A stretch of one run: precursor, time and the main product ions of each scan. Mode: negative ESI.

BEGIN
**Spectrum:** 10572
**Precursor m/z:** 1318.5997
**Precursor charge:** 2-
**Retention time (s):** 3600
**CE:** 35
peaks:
1981.9152 (I=46)  1970.5153 (I=57)  1478.3583 (I=57)  1436.6188 (I=604)  1435.5657 (I=1000)
1300.5670 (I=75)  1202.6284 (I=580)  1201.5330 (I=749)  1160.6799 (I=91)  1159.4822 (I=48)
END

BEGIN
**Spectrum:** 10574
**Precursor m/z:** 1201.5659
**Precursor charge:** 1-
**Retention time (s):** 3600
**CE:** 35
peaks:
1159.5364 (I=1000)  1141.5144 (I=435)  1051.5841 (I=221)  1031.3966 (I=92)  1013.5490 (I=258)
1009.4448 (I=142)  995.5383 (I=201)  967.4475 (I=724)  925.4371 (I=196)  871.6501 (I=95)
END

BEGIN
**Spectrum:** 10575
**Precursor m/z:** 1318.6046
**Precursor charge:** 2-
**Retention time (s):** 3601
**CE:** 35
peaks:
1435.4921 (I=857)  1393.4174 (I=42)  1243.2222 (I=26)  1201.4993 (I=1000)  1159.3862 (I=43)
1097.5574 (I=37)
END

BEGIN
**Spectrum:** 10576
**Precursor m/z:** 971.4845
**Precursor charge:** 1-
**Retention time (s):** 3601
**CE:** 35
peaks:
953.5024 (I=702)  952.7715 (I=183)  927.6448 (I=126)  909.4905 (I=446)  809.6082 (I=587)
747.5836 (I=246)  629.4667 (I=411)  611.3469 (I=392)  539.5252 (I=1000)  471.4216 (I=351)
END

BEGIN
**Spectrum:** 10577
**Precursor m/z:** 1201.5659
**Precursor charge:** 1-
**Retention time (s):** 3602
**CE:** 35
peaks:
1160.5947 (I=554)  1159.5386 (I=1000)  1142.6846 (I=207)  1141.5328 (I=355)  1052.5822 (I=120)
1051.4880 (I=211)  1013.5732 (I=182)  995.4407 (I=142)  968.5679 (I=229)  967.4457 (I=506)
END

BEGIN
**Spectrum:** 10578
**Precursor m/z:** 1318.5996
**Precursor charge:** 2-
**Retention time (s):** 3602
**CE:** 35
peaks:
1477.4971 (I=40)  1436.6666 (I=316)  1435.5670 (I=853)  1393.5624 (I=40)  1202.5676 (I=294)
1201.5491 (I=1000)  1159.5498 (I=52)
END

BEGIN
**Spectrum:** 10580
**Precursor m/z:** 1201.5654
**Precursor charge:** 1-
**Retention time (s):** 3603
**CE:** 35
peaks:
1159.5471 (I=1000)  1141.5632 (I=338)  1051.5642 (I=146)  1013.4697 (I=185)  1009.4180 (I=126)
995.4944 (I=142)  967.5781 (I=395)  925.4708 (I=130)  907.3555 (I=93)  871.5846 (I=102)
END

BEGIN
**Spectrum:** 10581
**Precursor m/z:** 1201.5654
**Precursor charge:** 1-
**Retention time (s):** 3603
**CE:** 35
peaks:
1160.5520 (I=642)  1159.5132 (I=1000)  1142.5577 (I=199)  1141.5266 (I=386)  1051.5476 (I=129)
1013.4691 (I=134)  1009.3645 (I=126)  968.4630 (I=201)  967.4850 (I=518)  925.5020 (I=184)
END

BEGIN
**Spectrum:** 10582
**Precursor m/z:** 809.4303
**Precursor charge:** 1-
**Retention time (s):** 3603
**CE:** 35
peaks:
791.6091 (I=49)  778.6926 (I=51)  765.3754 (I=43)  747.2249 (I=51)  647.3942 (I=84)
629.4357 (I=1000)  539.5203 (I=333)  471.3257 (I=415)  451.5388 (I=216)  319.3185 (I=54)
END

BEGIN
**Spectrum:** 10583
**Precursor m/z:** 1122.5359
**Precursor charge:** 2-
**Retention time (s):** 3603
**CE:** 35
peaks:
1990.1971 (I=657)  1078.5067 (I=841)  894.4664 (I=472)  747.4644 (I=585)  707.0912 (I=665)
706.3739 (I=746)  690.4355 (I=1000)  653.9421 (I=729)  555.2676 (I=546)  521.2535 (I=621)
END

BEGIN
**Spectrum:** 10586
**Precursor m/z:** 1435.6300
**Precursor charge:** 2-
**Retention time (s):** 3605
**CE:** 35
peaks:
1417.4033 (I=216)  1393.5177 (I=1000)  1375.4930 (I=423)  1289.4272 (I=399)  1247.5652 (I=798)
1229.4143 (I=416)  1205.4742 (I=318)  1187.4722 (I=511)  1169.4888 (I=270)  877.4475 (I=233)
END

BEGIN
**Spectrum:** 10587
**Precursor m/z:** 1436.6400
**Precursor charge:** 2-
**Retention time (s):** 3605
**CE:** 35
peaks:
1417.4106 (I=292)  1394.6125 (I=518)  1393.5023 (I=1000)  1375.5178 (I=263)  1289.4609 (I=361)
1248.5422 (I=317)  1247.4966 (I=663)  1229.4504 (I=370)  1187.4629 (I=413)  1169.5509 (I=333)
END

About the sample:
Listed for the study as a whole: food metagenome, blank sample
MS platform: LTQ-FT (Thermo Fisher Scientific)
Sample: organism: food metagenome; food: Natto
Title: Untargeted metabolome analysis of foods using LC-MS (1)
